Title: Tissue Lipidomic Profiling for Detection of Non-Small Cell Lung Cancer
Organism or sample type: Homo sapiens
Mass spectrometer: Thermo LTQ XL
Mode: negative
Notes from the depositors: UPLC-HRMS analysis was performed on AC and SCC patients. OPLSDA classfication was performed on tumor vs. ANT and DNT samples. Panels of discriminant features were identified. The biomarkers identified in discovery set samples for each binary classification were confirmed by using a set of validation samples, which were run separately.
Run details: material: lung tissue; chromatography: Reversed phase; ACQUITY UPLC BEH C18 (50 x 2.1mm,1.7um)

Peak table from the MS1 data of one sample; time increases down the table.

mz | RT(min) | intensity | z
151.025 | 3.02 | 7.0e4 | -
537.415 | 3.02 | 7.0e4 | -
377.085 | 3.02 | 6.9e4 | -
766.473 | 3.02 | 6.3e4 | -
242.943 | 3.02 | 6.1e4 | -
473.363 | 3.02 | 6.0e4 | -
491.374 | 3.02 | 5.7e4 | -
403.263 | 3.02 | 5.5e4 | -
154.013 | 3.02 | 5.4e4 | -
477.325 | 3.02 | 5.2e4 | -
481.332 | 3.02 | 5.0e4 | -
778.501 | 3.02 | 5.0e4 | 1
126.018 | 3.02 | 4.9e4 | -
501.335 | 3.02 | 4.6e4 | -
259.118 | 3.02 | 4.6e4 | -
199.061 | 3.02 | 3.8e4 | -
325.217 | 3.02 | 3.7e4 | -
127.972 | 3.02 | 3.7e4 | -
814.525 | 3.02 | 3.7e4 | -
565.446 | 3.02 | 3.5e4 | -
112.002 | 3.02 | 3.4e4 | -
785.496 | 3.02 | 3.2e4 | -
475.378 | 3.04 | 3.5e5 | 1
593.478 | 3.04 | 3.4e5 | 1
383.316 | 3.04 | 2.6e5 | 1
195.050 | 3.04 | 2.5e5 | -
181.071 | 3.04 | 2.0e5 | -
503.410 | 3.04 | 1.9e5 | 1
325.184 | 3.04 | 1.3e5 | -
215.032 | 3.04 | 1.3e5 | -
441.337 | 3.04 | 1.2e5 | -
309.174 | 3.04 | 1.1e5 | -
591.463 | 3.04 | 1.1e5 | 1
174.828 | 3.04 | 1.1e5 | -
458.144 | 3.04 | 9.9e4 | -
577.483 | 3.04 | 8.8e4 | 1
237.026 | 3.04 | 8.7e4 | -
299.259 | 3.04 | 8.5e4 | -
219.044 | 3.04 | 8.0e4 | -
511.307 | 3.04 | 7.8e4 | -
311.201 | 3.04 | 7.7e4 | -
245.102 | 3.04 | 6.7e4 | -
523.436 | 3.04 | 6.1e4 | -
141.019 | 3.04 | 5.9e4 | -
183.999 | 3.04 | 5.4e4 | -
409.332 | 3.04 | 5.3e4 | -
194.020 | 3.04 | 5.1e4 | -
359.295 | 3.04 | 4.9e4 | -
198.040 | 3.04 | 4.8e4 | -
273.098 | 3.04 | 4.5e4 | -
594.377 | 3.04 | 4.2e4 | -
835.553 | 3.04 | 4.1e4 | -
579.360 | 3.04 | 4.0e4 | -
353.306 | 3.04 | 3.8e4 | -
163.002 | 3.04 | 3.8e4 | -
653.300 | 3.04 | 3.8e4 | -
215.092 | 3.04 | 3.4e4 | -
227.092 | 3.04 | 2.7e4 | -
146.044 | 3.06 | 4.9e5 | -
124.006 | 3.06 | 4.7e5 | -
154.061 | 3.06 | 2.9e5 | -
217.047 | 3.06 | 2.7e5 | -
517.389 | 3.06 | 2.5e5 | 1
383.189 | 3.06 | 2.4e5 | -
242.175 | 3.06 | 1.8e5 | -
573.451 | 3.06 | 1.7e5 | 1
461.144 | 3.06 | 1.6e5 | -
575.467 | 3.06 | 1.6e5 | 1
309.279 | 3.06 | 1.4e5 | -
459.143 | 3.06 | 1.2e5 | -
339.199 | 3.06 | 1.2e5 | -
236.105 | 3.06 | 1.2e5 | -
311.168 | 3.06 | 1.1e5 | -
547.436 | 3.06 | 1.0e5 | 1
298.069 | 3.06 | 1.0e5 | -
425.363 | 3.06 | 9.6e4 | -
460.145 | 3.06 | 8.9e4 | -
231.087 | 3.06 | 7.6e4 | -
549.452 | 3.06 | 7.2e4 | -
173.044 | 3.06 | 6.9e4 | -
477.395 | 3.06 | 6.8e4 | -
221.011 | 3.06 | 6.4e4 | -
589.447 | 3.06 | 6.3e4 | -
252.073 | 3.06 | 6.0e4 | -
236.095 | 3.06 | 5.9e4 | -
467.373 | 3.06 | 5.6e4 | -
468.135 | 3.06 | 5.5e4 | -
321.219 | 3.06 | 5.4e4 | -
451.325 | 3.06 | 5.4e4 | -
173.008 | 3.06 | 5.3e4 | -
281.035 | 3.06 | 5.2e4 | -
206.020 | 3.06 | 5.1e4 | -
397.331 | 3.06 | 5.0e4 | -
264.064 | 3.06 | 4.0e4 | -
184.025 | 3.06 | 3.9e4 | -
288.072 | 3.06 | 3.8e4 | -
127.997 | 3.06 | 3.7e4 | -
715.455 | 3.06 | 3.5e4 | -
150.001 | 3.06 | 3.4e4 | -
186.030 | 3.06 | 2.8e4 | -
501.394 | 3.08 | 3.6e5 | 1
115.002 | 3.08 | 2.2e5 | -
624.424 | 3.08 | 1.7e5 | -
765.470 | 3.08 | 1.3e5 | -
567.462 | 3.08 | 1.0e5 | -
463.146 | 3.08 | 7.9e4 | -
608.414 | 3.08 | 7.3e4 | -
579.383 | 3.08 | 7.0e4 | -
666.453 | 3.08 | 6.2e4 | -
196.010 | 3.08 | 5.1e4 | -
796.512 | 3.08 | 4.8e4 | -
355.321 | 3.08 | 4.8e4 | -
620.466 | 3.08 | 4.6e4 | -
563.431 | 3.08 | 4.4e4 | -
256.059 | 3.08 | 4.0e4 | -
304.913 | 3.08 | 3.9e4 | -
285.206 | 3.08 | 3.3e4 | -
526.106 | 3.08 | 3.2e4 | -
122.974 | 3.08 | 3.1e4 | -
228.160 | 3.08 | 2.9e4 | -
136.998 | 3.10 | 3.2e5 | -
455.145 | 3.10 | 9.5e4 | -
641.381 | 3.10 | 9.3e4 | -
506.360 | 3.10 | 7.7e4 | -
673.392 | 3.10 | 7.2e4 | -
154.997 | 3.10 | 6.4e4 | -
511.324 | 3.10 | 6.1e4 | -
457.143 | 3.10 | 5.9e4 | -
159.974 | 3.10 | 5.7e4 | -
139.997 | 3.10 | 4.9e4 | -
167.008 | 3.10 | 4.4e4 | -
127.013 | 3.10 | 4.3e4 | -
273.134 | 3.10 | 4.2e4 | -
162.030 | 3.10 | 3.9e4 | -
221.031 | 3.10 | 3.6e4 | -
788.515 | 3.10 | 3.4e4 | -
311.222 | 3.10 | 3.2e4 | -
816.490 | 3.12 | 3.9e5 | -
522.321 | 3.12 | 3.6e5 | 1
650.440 | 3.12 | 1.4e5 | 1
116.927 | 3.12 | 1.1e5 | -
668.401 | 3.12 | 8.2e4 | -
735.529 | 3.12 | 5.9e4 | -
473.306 | 3.12 | 4.9e4 | -
155.070 | 3.12 | 3.3e4 | -
170.832 | 3.14 | 5.2e5 | -
513.324 | 3.14 | 1.1e5 | -
165.018 | 3.14 | 1.0e5 | -
152.009 | 3.14 | 8.7e4 | -
834.549 | 3.14 | 6.8e4 | -
625.427 | 3.14 | 5.8e4 | -
116.919 | 3.14 | 5.4e4 | -
473.282 | 3.14 | 5.2e4 | -
130.086 | 3.14 | 4.2e4 | -
183.003 | 3.14 | 3.9e4 | -
168.835 | 3.16 | 3.7e5 | -
719.398 | 3.16 | 1.1e5 | 1
498.302 | 3.16 | 9.4e4 | -
444.360 | 3.16 | 7.4e4 | -
677.433 | 3.16 | 5.1e4 | -
516.372 | 3.16 | 4.7e4 | -
118.991 | 3.16 | 4.0e4 | -
227.128 | 3.16 | 4.0e4 | -
172.829 | 3.18 | 2.7e5 | 1
743.138 | 3.18 | 5.1e4 | -
532.376 | 3.18 | 4.3e4 | -
141.001 | 3.18 | 3.4e4 | -
459.326 | 3.20 | 4.8e5 | 1
115.919 | 3.20 | 3.3e5 | -
100.932 | 3.20 | 6.3e4 | -
574.322 | 3.20 | 5.3e4 | -
529.425 | 3.20 | 4.7e4 | -
716.126 | 3.20 | 4.0e4 | -
158.974 | 3.22 | 4.5e5 | -
593.405 | 3.22 | 3.3e5 | 1
562.387 | 3.22 | 2.1e5 | 1
590.445 | 3.22 | 1.3e5 | -
842.553 | 3.22 | 1.1e5 | 1
761.543 | 3.22 | 6.6e4 | -
610.396 | 3.22 | 6.5e4 | -
715.125 | 3.22 | 5.2e4 | -
223.010 | 3.22 | 4.7e4 | -
176.825 | 3.22 | 4.5e4 | -
483.314 | 3.22 | 4.0e4 | -
239.059 | 3.22 | 3.7e4 | -
219.015 | 3.22 | 3.3e4 | -
206.850 | 3.22 | 3.3e4 | -
125.034 | 3.22 | 2.8e4 | -
548.377 | 3.24 | 2.9e5 | 1
185.081 | 3.24 | 5.3e4 | -
858.549 | 3.24 | 4.7e4 | -
204.999 | 3.24 | 4.7e4 | -
171.030 | 3.24 | 3.4e4 | -
729.395 | 3.24 | 3.3e4 | -
573.319 | 3.26 | 1.4e5 | -
1174.909 | 3.26 | 3.7e4 | -
166.025 | 3.26 | 3.2e4 | -
676.455 | 3.28 | 1.1e5 | 1
491.340 | 3.28 | 1.1e5 | -
108.019 | 3.28 | 4.2e4 | -
